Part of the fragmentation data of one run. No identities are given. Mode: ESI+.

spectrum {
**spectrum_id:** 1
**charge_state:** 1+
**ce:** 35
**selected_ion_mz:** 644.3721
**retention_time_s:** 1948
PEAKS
• (244.063,19)
• (271.231,21)
• (311.069,22)
• (339.038,75)
• (357.178,63)
• (384.274,19)
• (401.358,14)
• (407.170,19)
• (423.939,20)
• (425.279,18)
• (452.182,22)
• (498.519,66)
• (515.388,479)
• (608.505,15)
• (609.498,27)
• (610.469,18)
• (626.474,1000)
• (627.440,302)
}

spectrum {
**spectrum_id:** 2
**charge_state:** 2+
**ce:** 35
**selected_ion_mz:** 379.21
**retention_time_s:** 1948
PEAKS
• (226.161,182)
• (244.054,73)
• (263.172,628)
• (264.129,93)
• (305.217,89)
• (321.425,728)
• (355.943,157)
• (361.791,70)
• (370.031,924)
• (371.145,301)
• (476.439,89)
• (477.495,61)
• (494.362,1000)
• (495.389,197)
• (513.306,254)
• (515.474,162)
• (609.559,72)
• (654.474,69)
}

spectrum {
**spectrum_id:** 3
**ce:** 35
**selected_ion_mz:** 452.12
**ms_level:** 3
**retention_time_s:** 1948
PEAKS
• (311.148,11)
• (339.117,781)
• (406.169,30)
• (407.058,61)
• (424.053,1000)
}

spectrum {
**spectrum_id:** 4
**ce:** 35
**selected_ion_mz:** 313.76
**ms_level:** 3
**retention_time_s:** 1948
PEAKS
• (157.983,42)
• (175.090,1000)
• (226.100,35)
• (270.122,26)
• (288.321,221)
• (305.144,303)
}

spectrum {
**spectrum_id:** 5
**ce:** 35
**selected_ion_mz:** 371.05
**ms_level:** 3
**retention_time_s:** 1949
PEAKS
• (243.717,106)
• (263.189,243)
• (264.293,190)
• (288.418,108)
• (296.808,149)
• (312.856,233)
• (321.444,821)
• (322.429,116)
• (324.342,91)
• (327.859,638)
• (341.169,161)
• (345.385,110)
• (347.317,101)
• (348.685,252)
• (354.020,494)
• (356.126,198)
• (361.647,854)
• (362.494,1000)
}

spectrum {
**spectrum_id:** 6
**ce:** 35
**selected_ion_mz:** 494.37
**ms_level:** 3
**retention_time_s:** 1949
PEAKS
• (237.097,24)
• (339.464,165)
• (340.353,60)
• (357.168,65)
• (363.516,161)
• (379.173,126)
• (381.288,103)
• (397.343,31)
• (407.500,79)
• (433.492,92)
• (449.269,33)
• (450.368,75)
• (458.337,27)
• (459.621,57)
• (466.448,278)
• (476.398,1000)
• (477.354,641)
• (478.141,66)
}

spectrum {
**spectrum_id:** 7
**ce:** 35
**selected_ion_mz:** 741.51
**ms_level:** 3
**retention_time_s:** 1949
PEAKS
• (272.260,59)
• (323.197,57)
• (324.262,118)
• (341.074,330)
• (384.468,57)
• (409.254,70)
• (426.109,108)
• (435.972,57)
• (437.262,73)
• (454.194,439)
• (498.515,169)
• (515.454,780)
• (522.291,93)
• (705.257,49)
• (706.484,95)
• (707.555,62)
• (723.520,752)
• (724.503,1000)
}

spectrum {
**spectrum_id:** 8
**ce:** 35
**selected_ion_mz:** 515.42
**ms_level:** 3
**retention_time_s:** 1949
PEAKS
• (175.052,124)
• (199.978,15)
• (211.184,26)
• (227.941,34)
• (253.407,22)
• (271.333,51)
• (288.368,35)
• (323.428,35)
• (324.392,10)
• (341.236,103)
• (384.193,12)
• (401.599,11)
• (453.494,41)
• (480.443,91)
• (481.236,62)
• (497.430,152)
• (498.475,1000)
}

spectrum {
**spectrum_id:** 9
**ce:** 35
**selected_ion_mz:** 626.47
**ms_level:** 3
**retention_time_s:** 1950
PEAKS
• (271.364,154)
• (287.316,146)
• (311.069,338)
• (339.089,1000)
• (340.060,98)
• (366.097,111)
• (401.438,238)
• (407.162,190)
• (424.025,254)
• (452.131,307)
• (480.341,118)
• (498.409,180)
• (566.481,100)
• (592.473,97)
• (598.585,107)
• (608.389,641)
• (609.523,595)
• (610.548,230)
}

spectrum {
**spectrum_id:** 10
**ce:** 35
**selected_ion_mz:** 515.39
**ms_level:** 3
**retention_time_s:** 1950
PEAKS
• (175.103,89)
• (228.161,65)
• (271.164,53)
• (323.117,28)
• (324.201,30)
• (341.248,127)
• (383.865,35)
• (394.811,20)
• (401.433,14)
• (446.268,14)
• (453.527,21)
• (454.549,15)
• (463.470,20)
• (473.391,16)
• (480.437,76)
• (481.511,65)
• (497.864,294)
• (498.484,1000)
}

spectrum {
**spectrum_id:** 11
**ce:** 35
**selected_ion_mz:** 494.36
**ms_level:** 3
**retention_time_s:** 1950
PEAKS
• (236.154,20)
• (251.171,25)
• (339.336,168)
• (346.345,27)
• (363.227,83)
• (364.475,36)
• (379.259,50)
• (381.248,152)
• (389.438,14)
• (407.379,150)
• (433.157,23)
• (449.200,30)
• (458.473,32)
• (459.280,14)
• (466.351,226)
• (476.341,1000)
• (477.413,290)
• (478.447,18)
}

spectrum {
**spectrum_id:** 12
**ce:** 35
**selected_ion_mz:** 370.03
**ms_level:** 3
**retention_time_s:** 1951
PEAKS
• (209.029,58)
• (235.211,82)
• (263.214,1000)
• (289.642,57)
• (296.294,56)
• (296.911,59)
• (312.779,355)
• (321.271,609)
• (322.116,86)
• (326.217,75)
• (331.259,51)
• (338.914,90)
• (347.119,321)
• (348.117,49)
• (355.850,388)
• (356.913,75)
• (361.057,831)
• (364.346,77)
}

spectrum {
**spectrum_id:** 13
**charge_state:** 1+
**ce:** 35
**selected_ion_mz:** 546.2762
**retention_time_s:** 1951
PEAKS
• (247.174,81)
• (300.027,123)
• (354.223,17)
• (360.286,35)
• (371.191,128)
• (399.133,1000)
• (458.828,18)
• (528.235,67)
}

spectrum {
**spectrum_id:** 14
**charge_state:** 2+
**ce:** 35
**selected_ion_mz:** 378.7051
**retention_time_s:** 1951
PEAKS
• (226.042,189)
• (244.104,148)
• (263.113,606)
• (264.200,124)
• (305.356,205)
• (321.421,757)
• (356.022,145)
• (361.139,120)
• (362.017,119)
• (362.909,90)
• (370.081,1000)
• (371.047,560)
• (494.365,963)
• (495.346,313)
• (513.307,254)
• (514.265,103)
• (515.452,342)
• (654.551,178)
}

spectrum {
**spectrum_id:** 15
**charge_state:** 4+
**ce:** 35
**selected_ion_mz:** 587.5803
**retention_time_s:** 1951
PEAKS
• (431.799,23)
• (506.852,24)
• (519.631,22)
• (526.556,38)
• (549.983,35)
• (550.877,56)
• (555.240,334)
• (572.112,23)
• (576.652,77)
• (579.276,34)
• (620.751,166)
• (647.187,37)
• (658.747,96)
• (701.826,276)
• (734.242,90)
• (740.060,1000)
• (1906.000,35)
• (1931.386,19)
}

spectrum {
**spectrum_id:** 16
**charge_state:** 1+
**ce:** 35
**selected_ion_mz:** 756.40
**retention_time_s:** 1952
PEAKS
• (251.113,25)
• (339.315,71)
• (363.199,45)
• (364.241,87)
• (379.351,49)
• (381.300,39)
• (382.333,81)
• (400.191,79)
• (407.298,34)
• (466.438,83)
• (476.347,177)
• (477.351,61)
• (494.342,1000)
• (513.362,31)
• (591.454,38)
• (641.515,169)
• (738.496,100)
• (739.429,73)
}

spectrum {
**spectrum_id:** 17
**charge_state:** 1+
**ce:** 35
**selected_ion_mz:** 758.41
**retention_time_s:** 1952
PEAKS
• (340.314,42)
• (358.267,52)
• (382.346,40)
• (383.333,43)
• (454.288,40)
• (471.262,119)
• (477.482,82)
• (494.390,272)
• (495.361,501)
• (496.435,101)
• (498.416,104)
• (515.427,498)
• (642.483,83)
• (723.508,89)
• (724.566,79)
• (739.477,65)
• (740.444,212)
• (741.502,1000)
}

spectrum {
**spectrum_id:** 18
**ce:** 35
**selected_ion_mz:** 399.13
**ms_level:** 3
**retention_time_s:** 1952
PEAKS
• (185.105,47)
• (187.058,13)
• (197.176,15)
• (213.015,54)
• (225.100,26)
• (243.159,126)
• (286.159,53)
• (300.124,760)
• (324.120,19)
• (353.375,64)
• (354.235,101)
• (371.123,1000)
• (381.257,71)
}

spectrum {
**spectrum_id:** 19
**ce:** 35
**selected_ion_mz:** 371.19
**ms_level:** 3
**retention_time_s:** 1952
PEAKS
• (184.992,113)
• (213.335,19)
• (214.970,13)
• (225.236,84)
• (235.534,15)
• (241.083,621)
• (254.952,26)
• (260.270,18)
• (270.275,19)
• (286.176,211)
• (297.179,37)
• (300.023,1000)
• (353.534,437)
• (354.287,947)
}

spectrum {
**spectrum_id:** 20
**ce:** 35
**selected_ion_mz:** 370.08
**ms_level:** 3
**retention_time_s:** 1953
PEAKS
• (119.965,39)
• (209.228,72)
• (227.056,34)
• (251.187,25)
• (263.143,747)
• (264.295,60)
• (296.651,131)
• (298.227,37)
• (312.802,198)
• (321.432,703)
• (339.341,27)
• (346.941,234)
• (348.066,72)
• (352.931,55)
• (353.827,22)
• (355.917,469)
• (361.221,1000)
• (362.319,66)
}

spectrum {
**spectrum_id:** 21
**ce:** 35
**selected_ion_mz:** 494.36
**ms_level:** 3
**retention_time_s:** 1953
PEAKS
• (251.168,33)
• (322.313,13)
• (339.293,211)
• (357.397,24)
• (363.312,138)
• (364.418,33)
• (379.419,114)
• (381.292,159)
• (397.416,17)
• (407.375,127)
• (433.366,51)
• (449.410,19)
• (459.406,59)
• (466.459,227)
• (467.309,18)
• (476.349,1000)
• (477.423,286)
• (478.331,13)
}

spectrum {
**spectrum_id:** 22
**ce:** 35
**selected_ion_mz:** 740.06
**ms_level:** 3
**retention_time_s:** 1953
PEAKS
• (647.265,707)
• (658.558,187)
• (659.270,307)
• (660.030,227)
• (669.491,209)
• (671.721,174)
• (683.476,254)
• (695.716,219)
• (697.559,251)
• (701.873,544)
• (702.696,301)
• (707.130,160)
• (718.986,171)
• (721.936,159)
• (724.784,623)
• (728.147,1000)
• (728.934,224)
• (730.782,337)
}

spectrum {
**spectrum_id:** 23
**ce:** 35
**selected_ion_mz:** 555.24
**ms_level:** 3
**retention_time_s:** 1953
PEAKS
• (226.019,129)
• (358.196,144)
• (359.202,128)
• (360.109,73)
• (437.511,199)
• (438.139,176)
• (466.368,105)
• (472.263,85)
• (506.935,348)
• (517.852,127)
• (519.411,87)
• (525.170,179)
• (526.520,1000)
• (530.402,453)
• (533.319,163)
• (543.875,231)
• (545.417,97)
• (546.416,474)
}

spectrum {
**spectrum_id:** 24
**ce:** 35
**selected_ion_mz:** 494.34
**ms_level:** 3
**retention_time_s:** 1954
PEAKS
• (251.247,24)
• (322.231,29)
• (339.253,182)
• (357.148,21)
• (361.193,12)
• (363.189,133)
• (379.248,96)
• (381.363,127)
• (397.345,28)
• (407.387,112)
• (433.428,66)
• (448.513,22)
• (449.267,33)
• (458.381,46)
• (459.315,55)
• (466.425,226)
• (476.344,1000)
• (477.412,234)
}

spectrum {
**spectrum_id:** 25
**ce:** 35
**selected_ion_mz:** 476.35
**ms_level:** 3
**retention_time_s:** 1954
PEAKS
• (179.456,36)
• (231.177,33)
• (304.354,91)
• (321.707,86)
• (322.311,157)
• (324.385,26)
• (339.310,1000)
• (344.361,37)
• (361.328,315)
• (363.214,256)
• (391.475,27)
• (414.392,39)
• (432.635,79)
• (440.397,150)
• (441.577,44)
• (448.452,111)
• (458.295,500)
• (459.441,543)
}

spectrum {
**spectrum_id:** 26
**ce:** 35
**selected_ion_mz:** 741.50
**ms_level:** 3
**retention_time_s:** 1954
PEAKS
• (323.184,124)
• (324.221,143)
• (341.228,326)
• (391.162,80)
• (425.575,111)
• (436.323,132)
• (437.013,99)
• (454.217,574)
• (515.431,833)
• (522.243,313)
• (550.559,98)
• (567.598,93)
• (595.735,80)
• (612.211,100)
• (707.429,107)
• (713.834,119)
• (723.454,1000)
• (724.525,777)
}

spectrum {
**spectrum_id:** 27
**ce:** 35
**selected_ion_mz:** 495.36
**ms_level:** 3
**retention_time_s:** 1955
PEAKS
• (339.571,52)
• (340.454,62)
• (357.737,38)
• (363.094,42)
• (364.337,72)
• (379.356,30)
• (380.686,29)
• (381.403,23)
• (382.415,150)
• (408.428,50)
• (434.331,76)
• (459.544,27)
• (460.371,20)
• (466.375,38)
• (467.418,130)
• (477.364,1000)
• (478.344,283)
• (479.203,20)
}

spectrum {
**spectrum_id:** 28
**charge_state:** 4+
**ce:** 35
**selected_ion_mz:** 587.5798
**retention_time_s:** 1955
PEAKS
• (431.795,42)
• (507.034,27)
• (526.574,59)
• (543.837,27)
• (550.006,44)
• (550.858,51)
• (555.223,335)
• (571.799,31)
• (576.666,86)
• (579.216,45)
• (620.740,196)
• (658.637,58)
• (659.269,29)
• (701.800,219)
• (734.291,83)
• (739.516,132)
• (740.154,1000)
• (1958.501,147)
}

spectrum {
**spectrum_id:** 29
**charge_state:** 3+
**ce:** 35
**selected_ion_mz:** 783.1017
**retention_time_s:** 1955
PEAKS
• (647.210,370)
• (658.680,90)
• (701.754,341)
• (733.916,300)
• (740.011,1000)
• (759.908,98)
• (768.375,184)
• (771.682,363)
• (772.303,260)
• (824.329,126)
• (873.876,348)
• (930.412,313)
• (983.605,90)
• (987.438,178)
• (1048.336,108)
• (1052.036,314)
• (1982.723,122)
• (1999.787,90)
}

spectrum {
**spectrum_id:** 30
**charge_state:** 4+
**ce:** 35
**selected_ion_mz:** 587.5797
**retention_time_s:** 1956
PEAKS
• (526.614,52)
• (550.089,65)
• (550.958,71)
• (555.132,418)
• (572.114,51)
• (576.433,103)
• (577.069,53)
• (579.345,32)
• (620.727,184)
• (647.112,37)
• (658.706,89)
• (701.752,280)
• (734.065,62)
• (739.951,1000)
• (1884.795,97)
• (1988.227,33)
• (1992.236,32)
• (1994.270,31)
}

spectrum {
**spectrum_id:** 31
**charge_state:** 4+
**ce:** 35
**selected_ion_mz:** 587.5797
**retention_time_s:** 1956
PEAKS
• (431.820,70)
• (526.694,77)
• (549.911,76)
• (550.986,78)
• (555.333,755)
• (576.628,91)
• (577.373,77)
• (579.283,69)
• (620.830,266)
• (647.270,71)
• (658.848,121)
• (701.861,488)
• (734.192,106)
• (739.754,701)
• (740.406,1000)
• (1923.194,64)
• (1967.973,104)
• (1986.430,186)
}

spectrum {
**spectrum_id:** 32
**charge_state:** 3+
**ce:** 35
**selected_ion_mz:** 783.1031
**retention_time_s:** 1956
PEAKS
• (647.068,281)
• (701.613,450)
• (733.867,344)
• (739.834,1000)
• (768.366,142)
• (771.835,582)
• (873.797,474)
• (915.328,111)
• (930.233,288)
• (930.903,167)
• (987.424,292)
• (1047.888,161)
• (1051.974,367)
• (1055.631,113)
• (1932.901,103)
• (1981.700,98)
• (1989.895,142)
• (1994.407,157)
}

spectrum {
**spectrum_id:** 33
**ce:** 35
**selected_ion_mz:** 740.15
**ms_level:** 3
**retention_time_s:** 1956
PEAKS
• (519.526,152)
• (621.047,239)
• (634.774,151)
• (647.335,482)
• (658.762,200)
• (664.781,116)
• (669.877,130)
• (682.603,164)
• (692.060,150)
• (695.734,158)
• (696.990,389)
• (701.699,466)
• (702.679,533)
• (707.082,184)
• (724.770,392)
• (728.239,1000)
• (729.014,285)
• (730.888,140)
}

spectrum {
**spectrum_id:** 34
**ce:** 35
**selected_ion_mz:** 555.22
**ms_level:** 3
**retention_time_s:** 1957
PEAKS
• (359.281,237)
• (431.735,184)
• (454.090,122)
• (455.352,188)
• (471.358,145)
• (472.275,226)
• (494.381,548)
• (506.912,116)
• (515.197,121)
• (520.891,188)
• (526.501,1000)
• (527.841,121)
• (530.595,161)
• (533.003,336)
• (539.919,167)
• (541.647,137)
• (544.015,790)
• (546.496,353)
}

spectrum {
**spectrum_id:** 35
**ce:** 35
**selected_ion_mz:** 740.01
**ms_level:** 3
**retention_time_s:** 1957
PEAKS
• (299.273,148)
• (478.096,198)
• (519.632,147)
• (630.883,167)
• (647.489,446)
• (658.800,350)
• (659.402,312)
• (663.906,147)
• (682.926,250)
• (696.273,306)
• (701.586,1000)
• (702.459,156)
• (713.287,406)
• (722.419,281)
• (724.840,274)
• (728.163,294)
• (728.791,391)
• (729.649,196)
}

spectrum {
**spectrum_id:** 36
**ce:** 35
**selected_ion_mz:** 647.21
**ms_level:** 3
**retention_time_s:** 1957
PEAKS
• (382.650,137)
• (392.366,171)
• (436.207,28)
• (501.331,164)
• (508.914,35)
• (519.373,138)
• (533.498,27)
• (542.342,82)
• (548.607,56)
• (561.735,41)
• (564.553,43)
• (569.663,260)
• (590.491,96)
• (592.624,140)
• (629.341,346)
• (630.700,210)
• (638.275,1000)
• (639.035,310)
}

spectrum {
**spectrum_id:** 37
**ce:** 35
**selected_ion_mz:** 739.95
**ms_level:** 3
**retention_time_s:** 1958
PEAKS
• (646.960,326)
• (647.592,107)
• (652.883,120)
• (658.568,205)
• (663.321,97)
• (669.192,201)
• (677.369,92)
• (683.430,90)
• (695.843,328)
• (696.825,140)
• (701.465,430)
• (702.357,368)
• (704.603,102)
• (706.854,171)
• (720.376,110)
• (722.735,131)
• (724.933,470)
• (728.270,1000)
}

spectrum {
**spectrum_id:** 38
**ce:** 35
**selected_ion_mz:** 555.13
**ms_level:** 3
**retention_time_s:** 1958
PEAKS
• (200.980,88)
• (225.742,62)
• (359.358,112)
• (422.886,72)
• (425.746,94)
• (430.297,64)
• (431.819,179)
• (466.009,93)
• (472.046,87)
• (490.176,77)
• (506.961,453)
• (515.518,121)
• (519.502,127)
• (522.428,120)
• (526.589,1000)
• (540.569,127)
• (543.857,445)
• (546.630,153)
}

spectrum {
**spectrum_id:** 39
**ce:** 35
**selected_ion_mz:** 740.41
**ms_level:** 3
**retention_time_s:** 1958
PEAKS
• (647.356,413)
• (659.121,225)
• (664.292,106)
• (676.962,114)
• (696.083,151)
• (696.848,112)
• (700.661,143)
• (701.454,292)
• (702.314,471)
• (705.070,130)
• (707.211,229)
• (719.163,149)
• (724.777,290)
• (725.581,131)
• (727.872,143)
• (728.557,1000)
• (729.498,125)
• (730.661,171)
}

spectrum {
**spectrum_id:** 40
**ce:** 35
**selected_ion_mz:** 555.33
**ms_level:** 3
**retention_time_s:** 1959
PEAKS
• (358.547,116)
• (359.284,223)
• (426.363,424)
• (431.727,153)
• (437.499,227)
• (455.260,182)
• (461.722,120)
• (470.206,195)
• (472.272,166)
• (476.393,109)
• (494.213,300)
• (506.944,218)
• (513.369,233)
• (522.081,238)
• (523.097,190)
• (526.643,1000)
• (544.363,178)
• (546.785,153)
}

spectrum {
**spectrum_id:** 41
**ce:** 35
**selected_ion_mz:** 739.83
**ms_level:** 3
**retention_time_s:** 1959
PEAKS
• (519.469,183)
• (565.169,162)
• (647.248,223)
• (652.710,258)
• (676.186,167)
• (677.168,141)
• (678.304,135)
• (683.497,180)
• (690.318,139)
• (696.658,291)
• (701.402,355)
• (702.226,274)
• (719.320,173)
• (722.744,330)
• (725.034,236)
• (728.292,1000)
• (728.965,122)
• (730.935,290)
}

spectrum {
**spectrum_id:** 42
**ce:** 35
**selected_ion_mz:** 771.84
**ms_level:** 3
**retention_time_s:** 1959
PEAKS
• (652.660,542)
• (686.534,478)
• (690.591,720)
• (701.820,328)
• (702.934,304)
• (708.320,674)
• (713.265,537)
• (715.230,309)
• (723.021,777)
• (727.781,691)
• (728.481,453)
• (733.439,793)
• (734.313,1000)
• (740.366,425)
• (757.426,392)
• (759.812,667)
• (760.750,583)
• (763.036,449)
}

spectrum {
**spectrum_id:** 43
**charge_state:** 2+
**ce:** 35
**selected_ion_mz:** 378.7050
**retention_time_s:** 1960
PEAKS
• (226.069,155)
• (263.139,601)
• (264.152,65)
• (305.227,140)
• (312.815,112)
• (321.374,613)
• (339.390,46)
• (355.931,192)
• (361.355,92)
• (370.060,970)
• (370.923,115)
• (476.312,115)
• (477.405,59)
• (494.379,1000)
• (495.382,152)
• (513.309,241)
• (514.343,63)
• (609.405,89)
}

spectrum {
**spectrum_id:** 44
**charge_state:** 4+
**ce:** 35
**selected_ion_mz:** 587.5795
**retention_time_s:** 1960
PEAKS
• (432.010,25)
• (526.592,37)
• (549.927,30)
• (550.804,61)
• (554.705,24)
• (555.316,307)
• (576.619,61)
• (620.721,127)
• (647.105,28)
• (658.666,75)
• (701.843,172)
• (734.172,93)
• (740.081,1000)
• (745.168,26)
• (1905.262,57)
• (1986.974,27)
• (1989.549,116)
• (1996.808,105)
}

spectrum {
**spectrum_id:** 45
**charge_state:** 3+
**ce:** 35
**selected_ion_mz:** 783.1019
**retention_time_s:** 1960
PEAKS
• (647.059,361)
• (647.819,166)
• (701.779,508)
• (734.069,510)
• (739.517,319)
• (740.146,1000)
• (768.460,188)
• (771.550,416)
• (772.150,590)
• (873.590,253)
• (874.196,298)
• (930.508,511)
• (1051.923,371)
• (1921.269,496)
• (1929.159,221)
• (1940.025,193)
• (1992.395,275)
• (1993.452,285)
}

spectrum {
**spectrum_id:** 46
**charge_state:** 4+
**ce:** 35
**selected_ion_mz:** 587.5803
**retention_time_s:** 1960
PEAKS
• (506.917,22)
• (519.563,27)
• (526.560,57)
• (550.722,67)
• (555.140,250)
• (572.232,26)
• (576.615,36)
• (579.024,26)
• (620.648,149)
• (647.258,37)
• (658.734,65)
• (701.669,208)
• (734.082,33)
• (739.963,1000)
• (1939.397,29)
• (1945.602,22)
• (1968.183,26)
• (1994.756,101)
}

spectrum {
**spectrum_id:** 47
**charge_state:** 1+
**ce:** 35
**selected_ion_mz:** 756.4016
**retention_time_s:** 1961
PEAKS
• (251.210,21)
• (339.273,46)
• (363.375,35)
• (364.305,74)
• (379.338,27)
• (381.238,39)
• (382.300,68)
• (400.269,70)
• (407.431,34)
• (466.402,61)
• (476.388,169)
• (477.438,44)
• (494.435,1000)
• (513.232,33)
• (591.450,22)
• (641.465,137)
• (738.434,75)
• (739.469,68)
}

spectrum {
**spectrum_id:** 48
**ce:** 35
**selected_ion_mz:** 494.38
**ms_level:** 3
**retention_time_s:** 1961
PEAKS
• (221.211,20)
• (251.260,43)
• (339.225,198)
• (346.374,33)
• (357.293,40)
• (361.058,31)
• (363.241,188)
• (363.904,34)
• (379.299,114)
• (381.403,184)
• (407.288,127)
• (433.441,37)
• (449.400,38)
• (459.378,49)
• (466.471,335)
• (476.345,1000)
• (477.421,429)
• (478.229,20)
}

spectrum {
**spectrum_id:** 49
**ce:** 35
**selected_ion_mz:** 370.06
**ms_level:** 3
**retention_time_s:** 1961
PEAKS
• (225.834,47)
• (249.067,39)
• (263.145,1000)
• (264.243,64)
• (289.809,22)
• (297.056,54)
• (298.185,61)
• (312.608,86)
• (313.210,121)
• (314.215,29)
• (321.329,648)
• (339.771,28)
• (347.272,253)
• (351.076,17)
• (352.397,22)
• (355.803,320)
• (361.108,932)
• (361.909,177)
}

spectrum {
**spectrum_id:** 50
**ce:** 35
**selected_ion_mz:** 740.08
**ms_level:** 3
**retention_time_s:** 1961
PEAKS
• (454.312,207)
• (562.281,158)
• (620.911,191)
• (640.306,264)
• (647.349,749)
• (648.080,182)
• (658.294,523)
• (683.281,401)
• (687.622,152)
• (696.325,332)
• (697.078,152)
• (701.724,982)
• (702.598,264)
• (707.086,724)
• (724.784,773)
• (728.146,977)
• (728.751,1000)
• (730.526,479)
}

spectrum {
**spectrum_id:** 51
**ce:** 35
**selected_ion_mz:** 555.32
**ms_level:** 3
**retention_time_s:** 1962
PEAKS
• (226.047,88)
• (358.361,55)
• (359.139,106)
• (387.993,55)
• (431.834,90)
• (463.990,77)
• (465.733,203)
• (471.284,81)
• (472.303,196)
• (506.783,255)
• (518.495,175)
• (519.397,199)
• (526.558,1000)
• (527.183,74)
• (539.352,75)
• (541.841,185)
• (544.361,252)
• (546.656,204)
}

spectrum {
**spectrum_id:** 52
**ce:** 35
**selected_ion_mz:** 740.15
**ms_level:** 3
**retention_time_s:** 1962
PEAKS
• (519.892,187)
• (628.732,119)
• (646.917,161)
• (647.630,360)
• (655.286,125)
• (658.375,330)
• (665.388,116)
• (695.342,278)
• (697.849,250)
• (700.085,125)
• (701.465,263)
• (704.148,123)
• (705.461,245)
• (706.834,222)
• (722.743,211)
• (724.949,187)
• (728.139,1000)
• (730.505,404)
}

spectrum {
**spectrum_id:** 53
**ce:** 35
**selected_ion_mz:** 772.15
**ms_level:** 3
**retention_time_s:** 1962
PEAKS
• (355.432,332)
• (480.270,352)
• (663.226,368)
• (677.526,516)
• (701.839,654)
• (717.494,502)
• (727.873,578)
• (728.774,675)
• (730.006,343)
• (733.472,583)
• (734.567,871)
• (746.068,741)
• (751.034,382)
• (754.356,807)
• (756.528,430)
• (757.678,354)
• (759.595,572)
• (760.607,1000)
}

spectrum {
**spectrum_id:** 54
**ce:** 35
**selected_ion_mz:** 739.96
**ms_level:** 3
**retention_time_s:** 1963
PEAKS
• (358.190,108)
• (563.011,118)
• (588.085,109)
• (620.720,156)
• (647.107,769)
• (659.251,202)
• (662.215,147)
• (681.815,226)
• (687.916,219)
• (695.963,383)
• (696.924,184)
• (701.445,437)
• (706.761,427)
• (707.595,113)
• (722.525,131)
• (724.949,223)
• (728.164,1000)
• (728.922,189)
}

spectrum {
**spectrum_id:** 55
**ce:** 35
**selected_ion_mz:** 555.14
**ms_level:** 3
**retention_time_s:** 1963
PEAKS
• (173.874,117)
• (227.024,144)
• (228.135,138)
• (260.262,128)
• (359.109,285)
• (425.927,174)
• (432.164,124)
• (455.091,156)
• (472.207,393)
• (488.892,313)
• (507.099,227)
• (522.583,647)
• (526.449,1000)
• (540.948,217)
• (541.875,164)
• (543.800,320)
• (544.410,942)
• (546.544,935)
}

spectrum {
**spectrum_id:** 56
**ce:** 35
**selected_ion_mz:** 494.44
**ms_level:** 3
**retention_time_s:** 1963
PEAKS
• (251.068,34)
• (339.312,108)
• (345.225,12)
• (348.055,16)
• (351.502,15)
• (357.232,37)
• (363.273,147)
• (379.401,99)
• (381.214,138)
• (397.352,42)
• (407.408,103)
• (433.085,16)
• (449.495,27)
• (458.577,30)
• (459.413,20)
• (466.464,209)
• (476.319,1000)
• (477.367,274)
}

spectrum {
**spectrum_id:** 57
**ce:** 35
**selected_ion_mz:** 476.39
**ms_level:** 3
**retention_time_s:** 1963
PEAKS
• (321.417,65)
• (322.152,111)
• (339.298,1000)
• (342.387,74)
• (358.383,41)
• (361.411,296)
• (363.259,220)
• (364.237,40)
• (391.749,28)
• (414.516,34)
• (415.146,36)
• (430.277,36)
• (440.336,117)
• (442.227,40)
• (448.564,193)
• (449.449,87)
• (458.456,554)
• (459.368,341)
}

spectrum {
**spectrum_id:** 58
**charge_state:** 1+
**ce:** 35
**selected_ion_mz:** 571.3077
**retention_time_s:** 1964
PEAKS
• (213.079,40)
• (230.117,1000)
• (329.243,81)
• (342.176,21)
• (553.278,149)
• (554.374,16)
}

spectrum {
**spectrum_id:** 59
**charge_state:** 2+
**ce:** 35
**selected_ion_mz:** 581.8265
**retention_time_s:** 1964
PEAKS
• (219.144,169)
• (247.053,174)
• (458.992,786)
• (516.368,263)
• (517.018,168)
• (525.533,271)
• (532.585,1000)
• (564.555,294)
• (573.226,822)
• (573.992,285)
• (731.484,266)
• (785.472,550)
• (786.581,181)
• (788.578,214)
• (898.651,254)
• (902.591,221)
• (916.575,951)
• (917.685,404)
}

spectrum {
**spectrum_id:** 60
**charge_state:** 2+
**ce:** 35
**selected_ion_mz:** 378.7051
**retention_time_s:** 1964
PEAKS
• (226.173,157)
• (251.191,53)
• (263.152,646)
• (264.236,59)
• (305.225,102)
• (312.906,94)
• (321.376,611)
• (355.786,128)
• (360.960,73)
• (370.071,850)
• (370.872,88)
• (476.368,118)
• (477.360,69)
• (494.362,1000)
• (495.368,159)
• (513.281,248)
• (514.384,57)
• (609.462,56)
}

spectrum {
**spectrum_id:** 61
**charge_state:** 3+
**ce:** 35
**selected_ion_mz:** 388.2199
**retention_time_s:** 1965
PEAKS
• (219.166,104)
• (247.087,109)
• (335.422,32)
• (367.139,102)
• (373.117,194)
• (376.706,78)
• (450.083,89)
• (458.985,1000)
• (507.677,94)
• (516.489,628)
• (523.653,146)
• (524.503,40)
• (525.409,65)
• (526.024,40)
• (532.615,771)
• (573.471,55)
• (785.539,90)
• (786.499,46)
}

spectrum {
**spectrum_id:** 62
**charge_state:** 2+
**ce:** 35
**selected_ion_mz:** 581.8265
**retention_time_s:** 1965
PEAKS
• (219.144,183)
• (458.991,1000)
• (466.962,224)
• (516.554,471)
• (525.593,475)
• (532.368,712)
• (533.132,522)
• (564.601,423)
• (573.342,899)
• (574.002,324)
• (731.472,356)
• (785.559,551)
• (786.494,245)
• (788.566,258)
• (902.484,217)
• (915.932,182)
• (916.602,906)
• (917.578,436)
}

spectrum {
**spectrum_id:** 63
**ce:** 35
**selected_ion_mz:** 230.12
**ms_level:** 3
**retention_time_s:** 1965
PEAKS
• (69.938,92)
• (115.991,61)
• (133.001,295)
• (184.364,14)
• (212.003,105)
• (213.112,1000)
}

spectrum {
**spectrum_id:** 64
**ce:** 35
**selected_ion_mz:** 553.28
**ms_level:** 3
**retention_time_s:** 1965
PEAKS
• (212.179,13)
• (213.057,56)
• (230.121,1000)
• (324.977,15)
• (329.111,50)
• (339.321,16)
• (464.320,11)
}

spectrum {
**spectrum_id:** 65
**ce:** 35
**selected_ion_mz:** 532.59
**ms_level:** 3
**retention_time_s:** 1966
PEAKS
• (210.025,82)
• (244.303,108)
• (399.831,75)
• (402.250,65)
• (430.753,148)
• (435.409,116)
• (436.024,69)
• (448.450,114)
• (457.926,102)
• (459.099,371)
• (462.206,80)
• (463.470,97)
• (467.024,663)
• (475.711,122)
• (476.433,70)
• (485.218,96)
• (509.745,86)
• (523.781,1000)
}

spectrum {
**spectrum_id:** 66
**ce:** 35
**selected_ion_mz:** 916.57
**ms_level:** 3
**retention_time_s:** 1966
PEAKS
• (339.186,117)
• (443.252,164)
• (524.515,771)
• (542.479,246)
• (547.458,122)
• (600.111,137)
• (602.273,127)
• (656.283,627)
• (657.427,128)
• (713.481,151)
• (731.406,466)
• (767.963,509)
• (768.848,143)
• (785.521,1000)
• (803.602,151)
• (881.667,238)
• (898.552,837)
• (899.680,521)
}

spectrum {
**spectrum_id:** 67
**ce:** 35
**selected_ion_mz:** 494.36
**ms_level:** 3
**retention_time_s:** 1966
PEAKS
• (251.066,47)
• (321.225,16)
• (339.304,119)
• (351.263,16)
• (357.370,25)
• (363.270,137)
• (365.226,18)
• (379.393,121)
• (381.346,156)
• (407.149,86)
• (407.755,26)
• (433.355,31)
• (448.834,39)
• (458.467,58)
• (459.507,69)
• (466.443,208)
• (476.383,1000)
• (477.400,249)
}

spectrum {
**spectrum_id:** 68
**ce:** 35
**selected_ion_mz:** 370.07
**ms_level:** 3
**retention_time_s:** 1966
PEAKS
• (119.863,70)
• (209.097,43)
• (221.010,43)
• (224.345,19)
• (263.189,737)
• (264.145,64)
• (296.550,163)
• (312.850,125)
• (321.215,691)
• (322.061,70)
• (329.664,22)
• (339.126,57)
• (340.449,39)
• (347.013,213)
• (352.301,126)
• (355.828,337)
• (361.072,1000)
• (361.815,99)
}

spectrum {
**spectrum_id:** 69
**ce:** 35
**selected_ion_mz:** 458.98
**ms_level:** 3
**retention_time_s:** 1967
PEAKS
• (186.209,210)
• (244.229,164)
• (280.185,154)
• (358.369,128)
• (362.051,178)
• (370.712,195)
• (376.043,111)
• (379.326,145)
• (393.306,540)
• (394.005,253)
• (402.426,124)
• (406.913,278)
• (435.973,768)
• (441.498,393)
• (442.261,170)
• (443.523,380)
• (450.206,1000)
• (450.983,334)
}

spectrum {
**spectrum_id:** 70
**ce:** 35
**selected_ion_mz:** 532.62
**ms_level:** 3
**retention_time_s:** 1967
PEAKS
• (375.302,73)
• (422.146,110)
• (430.481,473)
• (435.989,92)
• (440.796,67)
• (449.287,77)
• (457.931,505)
• (459.034,437)
• (462.507,120)
• (466.927,779)
• (476.213,323)
• (501.471,227)
• (506.226,61)
• (509.332,98)
• (510.192,180)
• (514.950,72)
• (523.637,1000)
• (524.588,132)
}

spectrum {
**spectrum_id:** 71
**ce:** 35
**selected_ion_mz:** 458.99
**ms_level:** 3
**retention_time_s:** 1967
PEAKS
• (185.708,221)
• (329.513,199)
• (367.025,356)
• (375.240,888)
• (379.886,179)
• (384.152,548)
• (393.578,505)
• (402.362,399)
• (406.680,466)
• (427.256,372)
• (432.446,193)
• (434.015,272)
• (435.973,899)
• (440.306,215)
• (441.469,503)
• (443.418,441)
• (449.772,1000)
• (450.528,505)
}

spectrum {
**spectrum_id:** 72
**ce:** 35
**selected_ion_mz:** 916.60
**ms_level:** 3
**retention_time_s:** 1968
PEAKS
• (443.338,208)
• (524.335,248)
• (538.487,73)
• (542.345,253)
• (558.319,80)
• (638.468,81)
• (639.404,79)
• (640.245,71)
• (656.483,321)
• (713.353,70)
• (731.560,164)
• (767.544,255)
• (768.696,156)
• (785.463,1000)
• (803.544,127)
• (881.442,110)
• (898.590,436)
• (899.618,495)
}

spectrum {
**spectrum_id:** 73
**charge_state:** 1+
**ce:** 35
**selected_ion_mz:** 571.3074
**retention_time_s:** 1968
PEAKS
• (213.128,43)
• (230.148,1000)
• (329.255,87)
• (342.167,22)
• (439.373,16)
• (553.178,181)
• (554.336,10)
}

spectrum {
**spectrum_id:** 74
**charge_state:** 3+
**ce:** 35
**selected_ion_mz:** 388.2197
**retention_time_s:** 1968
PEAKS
• (219.088,87)
• (247.055,120)
• (344.658,38)
• (367.254,100)
• (370.622,44)
• (373.148,291)
• (376.634,77)
• (436.031,30)
• (450.164,132)
• (459.004,1000)
• (466.899,37)
• (507.669,121)
• (516.529,542)
• (523.677,177)
• (525.721,65)
• (532.565,933)
• (785.512,122)
• (786.683,44)
}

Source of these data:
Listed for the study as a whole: food metagenome, blank sample
MS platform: LTQ-FT (Thermo Fisher Scientific)
Sample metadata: food: Cheeses (processed); organism: food metagenome
Title: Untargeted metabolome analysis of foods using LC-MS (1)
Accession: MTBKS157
